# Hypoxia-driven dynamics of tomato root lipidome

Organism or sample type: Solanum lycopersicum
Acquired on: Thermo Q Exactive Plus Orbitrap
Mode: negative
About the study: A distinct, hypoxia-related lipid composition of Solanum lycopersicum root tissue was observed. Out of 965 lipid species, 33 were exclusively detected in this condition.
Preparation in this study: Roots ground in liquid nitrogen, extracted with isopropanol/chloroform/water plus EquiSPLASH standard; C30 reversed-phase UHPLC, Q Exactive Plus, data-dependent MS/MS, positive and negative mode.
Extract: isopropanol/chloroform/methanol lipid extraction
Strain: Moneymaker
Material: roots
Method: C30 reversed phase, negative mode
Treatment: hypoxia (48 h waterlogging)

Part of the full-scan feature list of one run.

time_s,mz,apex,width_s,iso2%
1271,102.9305,1.7e5,29,-
1271,259.9006,1.4e5,27,-
1271,158.9813,1.2e5,27,-
1271,115.9236,1.1e5,29,-
1271,330.8568,1.1e5,24,-
1271,583.1360,1.1e5,40,-
1271,115.9599,9.7e4,24,-
1271,333.8558,9.5e4,24,-
1271,233.9303,6.9e4,34,-
1271,144.9791,5.2e4,21,-
1272,902.6938,4.6e5,11,18
1272,136.8903,1.6e5,29,-
1272,637.5890,1.1e5,10,-
1272,794.6513,1.0e5,8,-
1272,334.8546,9.2e4,29,-
1272,159.0404,8.9e4,18,-
1272,256.9062,7.4e4,23,-
1272,100.9446,6.2e4,29,-
1272,483.1954,5.9e4,55,-
1272,116.9682,5.9e4,29,-
1274,696.6150,2.2e5,8,-
1274,764.6022,1.5e5,11,-
1274,116.9237,7.3e4,26,-
1274,332.8552,6.4e4,27,-
1274,209.8492,5.8e4,26,-
1277,145.0494,4.6e5,14,-
1277,159.0652,2.7e5,1561,-
1277,165.9780,2.4e5,136,-
1277,335.8561,6.6e4,27,-
1277,163.0238,6.2e4,98,-
1277,438.2090,5.5e4,58,-
1279,115.8792,8.3e4,21,-
1279,824.6176,7.6e4,10,-
1280,135.8935,6.8e4,27,-
1282,127.0386,1.0e5,8,-
1282,210.8482,5.7e4,19,-
1282,193.0862,5.5e4,141,-
1283,133.9223,4.9e5,43,-
1283,974.7221,2.1e5,10,-
1283,112.9460,1.6e5,8,-
1283,115.9150,8.3e4,13,-
1285,984.6444,1.6e5,10,25
1285,158.9685,9.9e4,35,-
1287,938.6551,1.1e5,8,-
1288,384.2627,1.2e5,45,-
1288,127.0387,1.1e5,14,-
1288,158.9828,7.6e4,24,-
1288,213.1126,6.0e4,155,-
1288,860.6385,5.7e4,10,-
1290,684.6146,4.8e5,8,14
1290,146.9222,3.1e5,35,-
1290,752.6020,1.8e5,13,-
1290,879.6353,6.8e4,6,-
1293,947.5310,1.0e5,11,-
1296,896.6389,4.9e4,6,-
1298,112.9457,1.9e5,23,-
1298,212.8489,7.0e4,63,-
1298,158.9106,6.3e4,24,-
1299,764.6020,3.5e5,10,11
1299,146.9221,2.8e5,21,-
1299,583.1359,9.4e4,18,-
1299,158.9808,8.9e4,23,-
1301,696.6148,4.9e5,10,12
1301,810.5919,2.6e5,10,24
1301,303.8983,1.1e5,16,-
1301,333.8559,9.3e4,18,-
1301,115.9236,7.3e4,31,-
1301,335.8559,6.9e4,18,-
1301,257.9084,6.8e4,22,-
1301,196.8537,6.4e4,29,-
1303,226.9780,5.1e5,18,-
1303,258.9007,4.7e5,23,-
1303,332.8265,1.5e5,16,-
1303,259.9006,1.2e5,21,-
1303,900.6703,1.1e5,10,-
1303,201.8583,8.4e4,13,-
1303,290.8656,7.8e4,34,-
1303,343.8522,7.8e4,21,-
1303,322.7976,7.5e4,16,-
1303,256.9061,6.6e4,18,-
1303,332.8552,5.6e4,13,-
1303,410.8424,5.6e4,16,-
1303,338.8576,5.3e4,26,-
1303,882.6223,5.3e4,13,-
1304,118.9228,4.7e5,24,-
1304,117.9177,3.5e5,37,-
1304,200.8581,2.8e5,16,-
1304,341.8572,1.9e5,61,-
1304,336.8556,1.5e5,16,-
1304,187.8879,1.3e5,34,-
1304,160.9344,8.8e4,21,-
1304,330.8569,8.7e4,18,-
1304,119.9230,6.9e4,18,-
1304,236.9299,6.7e4,58,-
1304,251.8851,6.4e4,16,-
1306,248.9602,1.3e5,16,-
1306,164.8944,1.1e5,30,-
1306,206.9721,1.1e5,61,-
1306,199.8503,1.1e5,18,-
1306,334.8547,9.0e4,18,-
1306,115.9606,7.1e4,37,-
1307,902.6942,1.3e5,15,-
1307,331.8287,5.7e4,16,-
1309,127.0387,1.1e5,21,-
1309,884.6373,9.2e4,10,-
1309,158.8920,8.7e4,18,-
1309,158.9811,8.4e4,45,-
1311,912.6698,3.4e5,11,20
1311,112.9976,9.3e4,11,-
1311,112.9895,8.6e4,84,-
1312,210.8480,5.3e4,27,-
1314,158.8921,1.1e5,13,-
1314,233.9302,6.8e4,27,-
1315,743.6151,8.3e4,8,-
1317,680.6179,2.0e5,10,-
1317,239.0594,1.2e5,10,-
1317,716.5966,1.1e5,10,34
1317,165.0399,8.1e4,10,-
1317,826.5509,7.2e4,8,-
1319,313.0785,5.6e4,11,-
1319,223.0279,5.5e4,10,-
1320,183.8970,9.1e4,37,-
1322,342.8549,2.5e5,32,-
1322,127.0386,9.3e4,6,-
1322,288.8649,4.9e4,11,-
1323,248.9602,1.5e5,8,-
1323,112.9976,9.7e4,21,-
1325,854.6285,5.1e4,8,-
1327,146.9224,3.5e5,62,-
1328,881.6511,5.0e5,9,20
1328,138.0184,3.0e5,122,-
1328,884.6842,2.0e5,9,-
1328,843.6352,1.1e5,9,-
1334,855.6351,2.4e5,11,17
1334,112.9461,1.4e5,13,-
1334,112.9907,5.1e4,27,-
1336,812.6170,4.9e5,9,16
1336,112.9805,2.0e5,57,-
1336,415.2238,1.9e5,307,-
1336,698.6306,1.8e5,9,-
1336,353.2122,1.1e5,376,-
1336,766.6177,6.0e4,13,-
1336,751.6094,5.8e4,6,-
1337,112.9446,1.8e5,11,-
1337,158.9674,9.0e4,48,-
1337,158.8920,8.7e4,10,-
1337,115.8782,7.0e4,23,-
1337,115.9150,6.4e4,21,-
1337,158.9898,5.6e4,25,-
1339,226.9780,4.0e5,24,-
1339,258.9006,3.7e5,18,-
1339,130.9277,2.1e5,58,-
1339,259.9006,8.7e4,18,-
1339,158.9812,8.5e4,31,-
1339,115.9226,6.2e4,30,-
1339,100.9446,6.0e4,11,-
1339,251.8852,6.0e4,27,-
1341,221.8782,1.9e5,21,-
1341,127.0387,1.2e5,19,-
1341,199.8503,7.6e4,21,-
1341,332.8265,7.5e4,16,-
1341,330.8568,6.8e4,19,-
1341,338.8575,5.2e4,16,-
1342,551.1985,2.4e5,27,-
1342,224.8797,1.8e5,22,-
1342,336.8555,1.2e5,19,-
1342,976.7370,9.1e4,10,-
1342,333.8558,7.5e4,22,-
1344,597.1884,3.3e5,27,-
1344,112.9894,8.6e4,85,-
1344,583.1357,8.1e4,18,-
1344,778.6179,5.0e4,8,-
1346,643.1783,2.4e5,38,26
1346,212.8489,7.4e4,14,-
1347,112.9801,2.2e5,35,-
1347,437.2054,2.0e5,22,-
1347,112.9975,6.9e4,8,-
1349,371.2238,1.0e5,241,-
1349,334.8546,7.7e4,21,-
1349,144.9586,6.9e4,32,-
1349,141.0545,6.6e4,90,-
1349,271.0159,5.3e4,21,-
1350,115.8794,6.0e4,32,-
1352,888.6695,1.3e5,10,-
1352,127.0387,1.0e5,23,-
1354,843.6355,3.4e5,11,14
1354,884.6826,5.7e4,6,-
1357,976.7372,2.8e5,11,21
1360,740.6411,3.2e5,10,16
1360,854.6182,1.8e5,11,23
1360,698.6305,1.3e5,10,-
1360,961.5474,7.1e4,8,-
1362,808.6283,2.2e5,10,12
1363,766.6229,1.1e5,10,-
1363,160.9344,7.3e4,11,-
1363,206.8501,5.0e4,16,-
1365,134.8933,4.1e5,27,-
1365,112.9883,2.0e5,260,-
1365,916.7094,1.9e5,18,22
1365,136.8903,1.3e5,24,-
1365,184.8889,1.2e5,21,-
1365,765.6244,1.2e5,10,-
1365,811.6306,9.6e4,10,-
1365,158.9816,8.5e4,6,-
1365,159.0393,6.8e4,34,-
1365,209.8492,5.7e4,13,-
1365,214.9087,4.9e4,50,-
1367,259.9007,7.4e4,15,-
1370,843.6350,1.0e5,15,-
1370,112.9976,9.7e4,11,-
1370,700.6016,7.3e4,10,-
1370,727.6203,6.8e4,11,-
1370,135.8935,5.6e4,32,-
1371,898.6538,1.9e5,10,-
1371,157.8999,7.7e4,53,-
1371,664.6249,6.0e4,8,-
1373,127.0387,1.2e5,18,-
1375,370.2217,4.6e5,424,-
1375,340.2362,4.5e5,154,-
1375,869.6514,1.2e5,10,-
1376,881.6509,3.5e5,10,23
1376,728.6418,1.4e5,10,-
1376,842.6189,9.0e4,10,-
1376,112.9976,8.9e4,16,-
1376,796.6282,6.3e4,11,-
1378,796.6669,8.6e4,10,-
1378,115.9151,5.0e4,44,-
1378,926.6852,5.0e4,13,-
1379,114.9326,3.4e5,32,-
1379,158.9813,8.2e4,15,-
1379,236.9298,7.7e4,58,-
1379,438.2093,5.9e4,18,-
1379,158.9106,5.8e4,8,-
1379,139.0388,5.3e4,19,-
1379,115.9605,5.2e4,19,-
1379,112.9906,5.0e4,27,-
1381,118.9228,3.9e5,29,-
1381,138.0184,3.3e5,52,-
1381,258.9007,3.2e5,11,-
1381,200.8581,1.8e5,26,-
1381,884.6374,1.0e5,15,-
1381,158.9675,7.7e4,44,-
1381,335.8561,6.3e4,8,-
1381,333.8559,6.2e4,27,-
1381,234.9291,6.0e4,8,-
1381,303.8984,5.6e4,8,-
1381,287.8660,5.5e4,36,-
1381,329.9015,5.2e4,27,-
1381,116.9681,5.0e4,32,-
1383,216.8790,2.9e5,77,-
1383,334.8547,7.1e4,15,-
1383,158.9687,6.6e4,39,-
1384,800.6175,2.5e5,8,-
1384,740.6412,1.7e5,8,-
1384,808.6283,1.4e5,8,-
1384,854.6178,9.2e4,6,-
1384,158.8920,7.4e4,16,-
1384,583.1363,5.5e4,19,-
1388,145.0494,4.7e5,138,-
1388,551.1985,2.4e5,19,-
1388,239.0593,9.3e4,10,-
1388,185.1174,4.9e4,104,-
1389,231.9313,3.1e5,281,-
1389,113.0239,1.2e5,10,-
1389,299.9190,7.7e4,48,-
1389,101.6335,7.1e4,8,-
1389,313.0785,6.6e4,11,-
1391,248.9602,2.5e5,16,-
1392,112.9974,7.4e4,8,-
1392,981.7163,4.9e4,8,-
1394,990.7538,7.7e4,11,-
1396,989.7297,4.9e4,6,-
1397,146.9224,3.6e5,220,-
1397,113.0231,2.6e5,16,-
1397,147.9200,2.1e5,182,-
1397,112.9806,1.7e5,8,-
1397,112.9443,1.4e5,11,-
1397,340.8594,7.8e4,53,-
1397,843.6347,5.8e4,8,-
1397,115.9231,5.5e4,21,-
1399,900.7141,8.9e4,8,-
1400,826.6324,9.2e4,8,-
1400,895.6668,8.3e4,11,-
1402,112.9804,1.9e5,36,-
1402,158.8919,7.0e4,11,-
1402,333.8559,6.4e4,16,-
1402,159.0383,5.4e4,19,-
1402,170.8323,5.1e4,13,-
1404,134.8933,3.5e5,16,-
1404,138.0184,2.8e5,28,-
1404,112.9806,1.9e5,15,-
1404,694.6354,1.9e5,10,-
1404,218.8773,1.7e5,53,-
1404,127.0387,1.2e5,21,-
1404,334.8547,1.0e5,15,-
1404,112.9976,9.7e4,16,-
1404,259.9007,6.9e4,15,-
1404,199.8503,6.5e4,18,-
1404,193.0375,6.4e4,65,-
1404,712.6465,5.9e4,8,-
1404,294.9501,5.7e4,24,-
1404,158.9104,5.5e4,13,-
1404,115.9605,5.4e4,16,-
1404,331.8286,5.2e4,15,-
1405,226.9780,4.8e5,21,-
1405,383.2591,4.3e5,153,-
1405,258.9006,2.8e5,16,-
1405,200.8581,2.0e5,13,-
1405,112.9457,2.0e5,15,-
1405,213.9101,1.7e5,18,-
1405,261.9140,1.5e5,55,-
1405,188.8870,1.4e5,37,-
1405,136.8904,1.2e5,13,-
1405,336.8556,1.0e5,18,-
1405,930.7250,9.9e4,10,-
1405,332.8264,9.2e4,21,-
1405,158.9813,7.5e4,13,-
1405,157.8999,7.1e4,16,-
1405,115.9236,7.1e4,11,-
1405,115.8794,6.1e4,11,-
1405,330.8569,5.4e4,15,-
1405,335.8560,5.3e4,15,-
1407,668.6197,3.0e5,8,-
1407,251.8852,8.4e4,8,-
1407,736.6071,6.4e4,6,-
1407,167.0703,6.0e4,576,-
1407,782.5975,5.3e4,8,-
1409,724.6461,2.8e5,7,-
1409,838.6315,2.8e5,9,18
1409,792.6334,8.0e4,7,-
1410,127.0387,8.9e4,10,-
1412,996.7721,6.6e4,9,-
1417,127.0387,9.3e4,8,-
1418,883.6667,3.0e5,8,16
1418,112.9976,7.7e4,10,-
1419,898.6987,1.3e5,7,21
1419,952.7371,9.6e4,8,-
1419,845.6513,5.8e4,8,-
1421,976.5640,7.5e4,9,-
1425,975.5624,1.1e5,11,-
1425,894.6206,6.0e4,9,-
1425,974.5634,5.5e4,9,-
1427,995.7315,5.0e4,9,-
1429,370.2218,4.7e5,29,-
1429,383.2592,4.4e5,30,-
1429,780.6335,2.5e5,8,-
1429,112.9798,2.0e5,19,-
1429,112.9457,1.9e5,11,-
1429,158.8919,6.8e4,11,-
1430,597.1886,2.4e5,23,12
1430,112.9874,2.0e5,26,-
1430,148.9379,8.7e4,288,-
1430,101.9400,6.8e4,23,-
1430,299.9190,6.2e4,24,-
1432,133.9223,3.6e5,24,-
1432,551.1986,2.2e5,23,-
1432,145.9300,1.8e5,26,-
1432,437.2056,1.7e5,23,-
1432,136.8904,9.8e4,21,-
1432,134.9205,8.6e4,23,-
1432,102.9305,8.5e4,21,-
1432,644.1805,7.7e4,21,-
1432,192.8896,7.5e4,23,-
1432,115.8785,5.9e4,21,-
1432,115.9227,5.7e4,8,-
1432,259.9008,5.6e4,18,-
1432,128.9272,5.3e4,25,-
1434,113.9248,3.9e5,25,-
1434,134.8934,3.1e5,21,-
1434,114.9327,3.1e5,24,-
1434,220.8769,2.9e5,21,-
1434,189.9203,2.8e5,25,-
1434,101.9323,2.7e5,24,-
1434,415.2239,2.1e5,27,-
1434,159.8928,1.6e5,21,-
1434,838.6234,1.5e5,8,-
1434,187.8880,1.4e5,21,-
1434,871.6664,1.2e5,10,-
1434,184.8889,1.2e5,21,-
1434,188.8870,1.1e5,21,-
1434,127.0387,1.0e5,12,-
1434,183.8970,8.4e4,23,-
1434,164.8944,8.1e4,23,-
1434,978.7533,6.3e4,10,-
1435,792.6335,2.5e5,8,-
1435,216.8790,2.4e5,21,-
1435,353.2123,1.2e5,32,-
1435,161.8929,9.7e4,21,-
1435,173.9252,8.1e4,26,-
1435,160.9344,6.1e4,21,-
1435,198.9410,5.8e4,26,-
1435,115.9233,5.5e4,21,-
1437,142.9278,2.5e5,23,-
1437,112.9808,2.2e5,20,-
1437,130.9277,1.5e5,25,-
1437,156.8938,1.2e5,24,-
1437,384.2626,1.1e5,30,-
1437,189.8881,9.0e4,21,-
1437,233.9302,7.0e4,23,-
1437,940.7007,6.8e4,10,-
